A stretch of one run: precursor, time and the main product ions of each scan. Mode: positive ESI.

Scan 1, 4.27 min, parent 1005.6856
{104.107, 17}
{184.073, 51}
{185.080, 5}
{506.362, 11}
{524.368, 100}
{525.374, 35}
{526.380, 6}
{546.356, 4}

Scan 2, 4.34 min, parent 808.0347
{104.107, 52}
{146.980, 14}
{184.074, 44}
{341.305, 8}
{443.263, 7}
{487.279, 96}
{488.280, 20}
{546.350, 100}
{547.357, 30}
{623.502, 8}

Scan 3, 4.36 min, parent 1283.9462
{104.108, 7}
{184.074, 100}
{185.076, 6}
{524.370, 28}
{525.373, 12}
{546.353, 6}
{758.568, 8}
{760.583, 23}
{761.585, 11}
{1283.945, 8}

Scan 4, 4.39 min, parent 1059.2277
{104.108, 45}
{184.072, 44}
{185.073, 10}
{487.279, 29}
{488.290, 18}
{524.371, 82}
{525.370, 32}
{546.351, 100}
{547.355, 27}
{1048.740, 13}

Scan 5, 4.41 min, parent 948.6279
{104.106, 26}
{146.981, 5}
{184.074, 50}
{258.111, 6}
{487.278, 5}
{506.366, 5}
{524.371, 100}
{525.369, 32}
{526.382, 9}
{546.354, 6}

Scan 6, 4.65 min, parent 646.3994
{163.003, 4}
{181.012, 3}
{199.022, 11}
{217.031, 4}
{469.365, 100}
{470.367, 35}
{471.371, 6}
{646.401, 5}

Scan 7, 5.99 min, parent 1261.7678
{126.056, 13}
{138.055, 9}
{144.067, 11}
{186.050, 6}
{186.077, 27}
{204.088, 59}
{205.089, 6}
{366.140, 100}
{367.145, 16}
{572.529, 10}

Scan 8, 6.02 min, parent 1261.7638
{138.056, 13}
{168.067, 13}
{186.076, 45}
{204.087, 71}
{205.092, 11}
{366.138, 100}
{367.141, 19}
{368.143, 9}
{572.522, 7}
{782.559, 6}

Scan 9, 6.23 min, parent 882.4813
{97.097, 11}
{104.107, 15}
{184.074, 19}
{204.091, 11}
{305.981, 100}
{306.983, 23}
{307.978, 21}
{603.518, 17}
{880.476, 23}
{882.479, 14}

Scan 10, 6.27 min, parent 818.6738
{146.983, 16}
{184.074, 100}
{185.078, 11}
{186.076, 10}
{283.289, 10}
{633.485, 8}
{638.604, 16}
{639.604, 11}
{756.514, 8}
{757.506, 10}

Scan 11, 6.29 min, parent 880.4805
{146.983, 13}
{184.073, 19}
{268.005, 10}
{283.998, 21}
{286.004, 12}
{303.991, 11}
{305.982, 100}
{306.984, 34}
{603.544, 12}
{880.474, 14}

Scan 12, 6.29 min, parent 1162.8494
{86.094, 12}
{146.981, 33}
{184.074, 100}
{597.487, 21}
{721.484, 16}
{780.554, 42}
{781.552, 24}
{782.567, 34}
{783.564, 15}
{806.568, 19}

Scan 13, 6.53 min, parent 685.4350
{83.079, 9}
{95.084, 12}
{157.125, 11}
{177.095, 16}
{184.073, 20}
{191.102, 9}
{300.295, 17}
{365.303, 9}
{549.289, 8}
{685.436, 100}

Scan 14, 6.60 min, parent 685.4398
{89.060, 7}
{227.083, 7}
{282.275, 13}
{291.207, 6}
{300.284, 15}
{309.195, 9}
{344.311, 7}
{393.071, 8}
{552.363, 9}
{685.437, 100}

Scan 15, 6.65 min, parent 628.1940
{223.065, 49}
{225.045, 56}
{226.044, 45}
{285.009, 63}
{299.062, 99}
{303.023, 35}
{331.102, 33}
{355.069, 100}
{357.068, 37}
{359.028, 39}

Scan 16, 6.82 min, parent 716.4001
{119.085, 100}
{120.087, 16}
{129.053, 18}
{133.066, 9}
{171.014, 10}
{184.073, 26}
{251.114, 11}
{253.123, 9}
{303.180, 22}
{700.367, 11}

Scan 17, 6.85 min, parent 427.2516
{164.985, 35}
{179.004, 41}
{197.012, 58}
{213.007, 61}
{229.002, 53}
{232.997, 85}
{247.011, 100}
{248.014, 34}
{248.991, 40}
{427.248, 41}

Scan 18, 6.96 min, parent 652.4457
{218.110, 5}
{218.154, 100}
{219.158, 16}
{264.268, 8}
{266.285, 5}
{283.278, 4}
{435.300, 83}
{436.305, 32}
{437.304, 7}
{637.418, 6}

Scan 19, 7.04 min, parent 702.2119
{167.057, 17}
{223.063, 54}
{225.043, 25}
{285.013, 33}
{299.061, 44}
{355.069, 100}
{356.069, 42}
{357.068, 21}
{359.029, 47}
{429.088, 26}

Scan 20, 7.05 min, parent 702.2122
{167.056, 28}
{223.065, 63}
{225.044, 27}
{281.052, 25}
{285.011, 45}
{299.062, 76}
{341.018, 24}
{355.070, 100}
{356.070, 30}
{359.028, 56}

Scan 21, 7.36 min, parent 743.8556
{117.091, 15}
{125.003, 14}
{175.134, 15}
{184.072, 100}
{314.203, 16}
{447.293, 18}
{496.835, 21}
{505.337, 15}
{563.378, 22}
{621.398, 25}

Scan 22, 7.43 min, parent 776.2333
{184.072, 30}
{223.064, 38}
{225.048, 44}
{285.011, 38}
{299.064, 84}
{355.070, 100}
{356.073, 49}
{359.027, 72}
{371.101, 29}
{415.037, 29}

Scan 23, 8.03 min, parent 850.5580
{86.098, 17}
{146.983, 69}
{164.995, 18}
{577.519, 29}
{599.503, 42}
{723.495, 72}
{724.498, 29}
{782.569, 100}
{783.570, 40}
{784.578, 15}

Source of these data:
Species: Mus musculus
Acquired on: impact
Genotype: ApoE knockout
Material: feces
Dataset: ApoE-Knockout Mice Hypoxia Antibiotics
Accession: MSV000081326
